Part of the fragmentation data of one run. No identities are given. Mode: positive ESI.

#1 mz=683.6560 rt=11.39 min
Mass  Relative intensity
122.099  52
221.044  73
226.950  52
243.939  65
246.232  77
297.277  64
298.077  57
304.934  56
309.275  48
348.175  56
367.085  48
423.355  49
496.262  50
542.627  52
542.947  49
548.580  57
614.329  71
681.426  100

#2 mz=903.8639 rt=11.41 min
Mass  Relative intensity
158.965  14
173.794  11
218.934  11
226.950  100
255.227  11
259.112  9
276.944  11
362.919  14
430.910  18
455.291  18
469.338  13
472.906  10
566.882  14
634.871  14
635.880  12
702.865  25
770.845  23
856.558  11

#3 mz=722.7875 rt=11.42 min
Mass  Relative intensity
158.966  31
197.974  31
203.050  29
226.949  45
287.287  29
311.323  34
319.076  33
560.495  31
587.527  35
593.808  31
651.880  30
657.365  39
679.499  35
685.436  100
686.437  44
719.466  75
719.820  41
720.481  75

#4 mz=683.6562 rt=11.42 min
Mass  Relative intensity
145.961  57
197.084  64
226.959  86
270.977  71
283.261  54
311.288  58
321.872  66
346.811  57
356.782  61
362.914  64
435.236  53
494.575  64
537.578  58
601.230  54
613.333  84
619.421  70
680.748  59
681.436  100

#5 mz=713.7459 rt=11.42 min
Mass  Relative intensity
122.091  26
132.987  24
158.972  24
175.116  24
226.948  40
262.161  30
262.258  24
263.151  29
263.248  23
271.085  26
279.151  23
362.930  35
416.928  23
430.905  24
461.027  25
709.450  25
711.436  100
711.571  34

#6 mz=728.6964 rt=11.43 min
Mass  Relative intensity
158.964  52
173.077  31
226.953  66
293.137  32
320.909  38
336.933  31
380.323  32
421.233  33
455.316  31
521.430  31
661.572  32
665.478  33
685.431  100
686.442  62
690.479  34
693.493  32
724.536  32
725.590  37

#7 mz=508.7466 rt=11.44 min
Mass  Relative intensity
127.034  38
158.969  41
226.953  40
287.155  45
332.216  36
336.261  45
422.221  38
436.249  34
439.165  35
441.298  95
441.747  46
442.296  62
469.114  38
469.325  100
471.095  57
492.541  40
505.295  38
506.191  38

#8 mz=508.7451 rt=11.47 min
Mass  Relative intensity
181.155  57
226.951  56
259.117  48
265.980  53
304.980  62
306.947  64
315.112  51
331.173  47
402.379  54
437.247  54
441.294  100
442.304  51
444.101  51
445.293  52
470.318  97
471.143  51
475.276  48
507.234  79

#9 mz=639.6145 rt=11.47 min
Mass  Relative intensity
122.093  49
122.109  48
158.959  43
173.150  52
174.078  50
227.958  50
232.978  43
243.943  48
283.258  70
289.162  42
300.911  65
420.384  48
430.909  45
458.941  44
463.063  53
523.832  44
546.961  56
569.309  100

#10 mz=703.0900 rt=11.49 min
Mass  Relative intensity
158.963  34
162.999  10
226.950  100
242.935  9
253.876  9
294.941  15
322.163  17
349.180  10
362.928  40
430.918  57
432.238  9
498.901  22
522.508  10
566.878  30
671.526  10
700.463  15
701.444  10
701.496  18

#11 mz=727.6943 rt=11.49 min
Mass  Relative intensity
129.988  26
158.965  25
253.888  34
281.935  26
287.137  25
305.180  24
307.244  27
320.877  24
422.887  26
547.992  24
634.869  27
683.879  29
685.428  100
686.442  67
687.448  39
703.472  28
725.434  36
725.530  33

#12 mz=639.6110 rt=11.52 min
Mass  Relative intensity
108.099  55
122.105  52
142.056  49
158.968  60
226.949  72
266.991  69
283.263  77
284.267  50
295.936  52
317.197  53
391.205  49
419.225  55
569.312  100
570.319  48
573.342  48
606.945  57
636.446  65
637.378  83

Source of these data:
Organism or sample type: Cyanobacteria
MS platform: maXis
Preparation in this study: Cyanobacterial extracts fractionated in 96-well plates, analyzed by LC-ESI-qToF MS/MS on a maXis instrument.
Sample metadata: method: LC-ESI-qToF MS/MS, maXis
Dataset: Cyanobacteria
